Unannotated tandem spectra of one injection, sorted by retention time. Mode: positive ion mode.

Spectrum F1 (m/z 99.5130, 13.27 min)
79.0013 21
80.0019 38
88.0054 100
89.0019 15
91.0079 29
92.9477 14
97.0084 88
98.0091 50

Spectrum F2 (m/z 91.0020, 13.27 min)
78.9997 12
79.9974 5
81.9947 4
83.9965 6
88.0049 100
89.0055 27

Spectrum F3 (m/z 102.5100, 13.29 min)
74.9391 6
79.0114 6
85.0074 7
91.0023 100
91.9991 21
93.0143 9
99.0074 20
100.0077 14
101.0041 17

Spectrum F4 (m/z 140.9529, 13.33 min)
74.9552 13
98.8953 8
99.9962 10
100.9467 11
110.9535 8
116.9881 9
118.0128 4
119.9537 13
126.9722 6
128.9521 8
140.9510 100

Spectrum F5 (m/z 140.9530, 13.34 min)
98.8978 4
98.9779 8
100.8949 2
113.9648 11
115.9485 3
116.9678 4
117.9390 3
118.0187 5
118.9393 3
118.9626 7
118.9904 3
121.0339 5
128.9032 4
128.9536 3
131.9141 4
131.9527 3
138.9482 3
140.9521 100

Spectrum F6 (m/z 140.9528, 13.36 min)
88.9256 5
90.9485 5
91.9983 4
98.0163 2
98.9757 7
99.9244 4
108.9621 4
112.0862 3
113.9653 7
117.0403 4
127.9412 3
128.9022 3
128.9498 12
131.9521 7
140.9516 100

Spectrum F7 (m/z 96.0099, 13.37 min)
83.4978 11
83.9943 11
92.0003 9
92.5011 34
92.9995 100

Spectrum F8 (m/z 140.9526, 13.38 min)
102.9374 11
105.9372 10
112.9549 7
115.9447 5
117.9362 7
118.0162 10
119.9572 11
126.0454 17
128.9639 12
131.9562 8
134.9973 12
140.9516 100

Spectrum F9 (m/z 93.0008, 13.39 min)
81.9956 19
82.9952 10
91.0026 100

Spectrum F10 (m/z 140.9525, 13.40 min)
88.9286 4
89.9421 5
97.9672 5
98.9742 13
100.9319 4
102.9510 7
108.9555 5
109.9523 4
113.9645 4
114.0877 5
115.9833 4
116.9879 9
117.9373 8
121.9649 7
128.9377 4
129.9528 6
134.9926 6
140.9529 100

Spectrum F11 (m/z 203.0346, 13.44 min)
78.9458 9
84.9647 16
115.9855 11
121.9652 100
127.9682 11
131.9600 74
133.9740 9
134.0163 14
141.9571 10
143.9964 33
158.0073 15
160.9686 12
162.0034 12
163.9694 31
177.9660 9
179.9364 12
180.0190 13
181.0230 9

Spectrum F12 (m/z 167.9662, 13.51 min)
84.9598 100
111.0837 10
121.9616 7
123.9772 9
125.9881 40
126.9877 8
143.9959 11
149.9526 7
154.9542 6
159.9654 5
162.9689 11
164.9606 8
167.9647 18

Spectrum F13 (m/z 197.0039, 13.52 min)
111.9858 11
118.9438 9
132.9600 35
142.9528 13
143.9446 10
144.9718 9
150.9678 38
153.9479 12
154.9634 10
155.9772 93
156.9715 15
166.9814 10
172.9842 11
173.9848 100
174.9931 14
175.9707 9
191.9723 18
191.9959 10

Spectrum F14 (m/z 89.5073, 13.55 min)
77.9985 18
86.0076 12
87.0048 100

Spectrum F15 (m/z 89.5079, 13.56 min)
77.9989 15
86.0074 11
87.0046 100

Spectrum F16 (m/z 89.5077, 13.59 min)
77.0009 5
78.0000 12
86.0082 7
87.0049 100

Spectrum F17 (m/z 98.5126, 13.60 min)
78.0002 13
86.0079 25
87.0053 100
90.0060 6
96.0084 17

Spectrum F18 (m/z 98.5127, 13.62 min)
77.0008 6
78.0002 16
81.9583 5
81.9993 8
82.9984 11
86.0076 18
87.0049 100
88.0242 14
88.9521 7
90.9900 7
95.0094 6
95.0257 6
96.0096 71

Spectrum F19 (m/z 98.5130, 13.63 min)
77.0021 13
77.9998 20
79.0179 8
82.9942 5
86.0038 4
86.9111 5
87.0051 100
89.9445 6
90.9497 12
95.0039 6
96.0098 58
97.0107 6

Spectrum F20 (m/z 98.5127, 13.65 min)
77.9997 7
82.9972 6
86.0071 8
87.0042 100
88.0224 5
89.9652 4
90.9481 4
96.0102 51
97.0122 5

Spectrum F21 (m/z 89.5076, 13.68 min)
78.0000 14
82.9981 5
87.0052 100

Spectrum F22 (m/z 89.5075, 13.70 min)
77.9976 12
87.0056 100

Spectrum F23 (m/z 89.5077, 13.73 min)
78.0004 16
86.0071 14
87.0047 100

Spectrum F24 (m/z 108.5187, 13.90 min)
78.0001 37
86.0071 23
87.0061 100
96.0104 31

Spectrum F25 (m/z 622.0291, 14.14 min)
167.9543 14
185.9535 9
214.9181 11
214.9961 11
229.9267 10
253.9395 13
264.9102 12
332.9364 11
349.9652 10
393.9583 12
457.9440 9
459.1220 10
478.0040 14
498.8105 13
514.7728 10
540.0103 10
558.0202 14
622.0303 100

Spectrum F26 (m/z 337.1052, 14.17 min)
107.0500 9
151.0231 9
151.1508 8
196.9032 7
213.0334 6
226.9802 10
233.9982 8
264.9649 7
285.0164 7
293.8814 11
297.8725 6
303.1561 7
310.3837 7
314.8557 8
315.9854 6
324.9128 13
331.8520 6
337.1032 100

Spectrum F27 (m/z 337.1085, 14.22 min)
105.0350 7
149.0607 8
149.9448 6
167.0314 5
180.9517 5
205.0087 8
230.8945 5
235.0166 5
280.0577 8
294.8641 5
298.9453 5
301.0329 5
316.3865 7
329.8879 8
333.2025 8
334.0758 4
337.1080 100

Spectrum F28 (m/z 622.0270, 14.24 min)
228.8897 6
243.9398 10
244.9036 6
291.9424 5
292.9531 6
331.9512 5
369.2540 5
413.9735 7
416.9341 6
433.0167 10
455.9911 11
500.3338 11
540.0097 29
558.0216 9
577.5953 7
622.0300 100

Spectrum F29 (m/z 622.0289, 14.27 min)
170.9784 50
227.9310 81
232.9192 56
239.9423 81
246.9165 100
269.9418 53
313.9431 56
331.9568 67
347.9788 44
398.7691 72
414.7526 67
422.8703 39
437.3132 64
475.9805 89
540.0082 75
558.0237 36

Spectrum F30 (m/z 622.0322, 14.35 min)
86.9459 11
164.9433 8
204.9839 6
243.9413 7
244.9180 6
246.9250 6
247.9275 13
248.8774 7
255.7760 7
265.9393 12
332.9183 7
333.9515 10
394.9706 7
401.8425 9
489.7874 9
535.1315 10
540.0091 10
622.0279 100

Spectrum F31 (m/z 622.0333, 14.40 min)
204.9667 6
243.9301 14
290.9582 5
351.9591 4
381.7898 5
389.8042 6
411.9707 5
455.9969 6
463.8135 4
477.9608 6
495.7395 4
509.8047 5
547.7524 4
580.6788 5
595.9324 4
611.2716 5
615.2024 7
622.0285 100

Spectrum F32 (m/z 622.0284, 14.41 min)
191.9611 9
207.9444 7
223.0735 8
225.9692 8
229.9240 10
232.9235 7
243.9351 6
245.9395 9
337.9720 6
351.9637 6
352.0287 8
393.9680 10
445.8271 7
455.7529 6
475.9882 18
477.9981 9
605.7938 9
622.0319 100

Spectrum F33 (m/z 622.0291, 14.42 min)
165.9436 12
229.9542 9
247.9395 8
255.9526 10
274.0342 9
310.9302 8
353.9718 10
358.8355 8
372.9646 9
399.2436 10
444.8922 10
466.2891 10
476.6651 9
496.0007 8
541.0056 12
543.6538 9
558.0168 9
622.0318 100

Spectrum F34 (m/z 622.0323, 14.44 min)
115.0505 17
171.9539 10
182.9570 8
208.9256 12
208.9628 10
242.8273 12
245.9356 10
274.9398 8
309.9529 22
333.9500 11
411.9765 8
416.9711 11
420.7759 9
455.9973 8
539.9990 14
594.5751 6
601.6585 8
622.0264 100

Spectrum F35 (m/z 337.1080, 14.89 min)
166.9472 8
227.9644 15
245.0437 12
249.0066 8
258.8566 12
262.8249 7
263.1969 7
274.9181 11
299.8835 5
311.8416 15
319.2913 12
327.1242 11
337.1072 100

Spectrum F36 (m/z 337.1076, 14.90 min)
125.0986 7
156.8922 10
175.9774 4
218.8722 8
253.0366 7
286.0475 4
292.1291 7
294.9299 5
295.1977 6
300.1016 6
300.9688 5
301.1615 11
304.1545 7
312.8432 8
322.8908 7
337.1068 100

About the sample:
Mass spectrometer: maXis 4G
Run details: run type: pooled QC
Dataset: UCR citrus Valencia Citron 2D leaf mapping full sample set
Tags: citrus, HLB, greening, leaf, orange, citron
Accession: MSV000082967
